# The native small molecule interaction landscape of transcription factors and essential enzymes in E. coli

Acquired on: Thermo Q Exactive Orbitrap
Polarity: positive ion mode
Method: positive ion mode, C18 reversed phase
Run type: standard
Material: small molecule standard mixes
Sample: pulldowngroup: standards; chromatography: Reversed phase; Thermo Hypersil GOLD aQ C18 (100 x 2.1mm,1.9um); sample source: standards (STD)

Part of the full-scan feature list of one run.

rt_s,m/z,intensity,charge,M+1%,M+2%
139,478.986,2.4e5,-,-,-
139,343.011,2.2e5,-,-,-
139,238.964,2.0e5,-,-,-
139,343.998,2.0e5,-,-,-
139,373.001,1.9e5,-,-,-
139,489.928,1.9e5,-,-,-
139,394.035,1.2e5,-,-,-
139,315.045,1.2e5,-,-,-
139,363.016,1.2e5,-,-,-
139,358.985,1.2e5,-,-,-
139,273.076,1.2e5,-,-,-
139,380.983,1.1e5,-,-,-
139,460.975,1.1e5,-,-,-
139,351.066,1.1e5,-,-,-
139,423.020,9.8e4,-,-,-
139,376.024,9.3e4,-,-,-
139,379.061,8.0e4,-,-,-
139,330.990,7.9e4,-,-,-
139,289.071,7.8e4,-,-,-
139,212.985,7.8e4,-,-,-
139,496.996,7.8e4,-,-,-
139,395.007,7.7e4,-,-,-
139,469.026,7.4e4,-,-,-
139,319.011,7.0e4,-,-,-
139,165.055,6.9e4,-,-,-
139,327.202,6.3e4,-,-,-
139,388.997,6.2e4,-,-,-
139,411.032,5.7e4,-,-,-
139,313.068,5.7e4,-,-,-
139,326.995,4.8e4,-,-,-
139,344.228,4.7e4,-,-,-
139,488.941,4.6e4,-,-,-
139,196.883,4.0e4,-,-,-
139,193.016,2.8e4,-,-,-
140,311.143,6.9e4,-,-,-
141,471.177,5.0e4,-,-,-
141,372.187,4.0e4,-,-,-
141,200.851,2.8e4,-,-,-
142,385.176,2.6e5,1,20,-
142,267.938,6.2e4,-,-,-
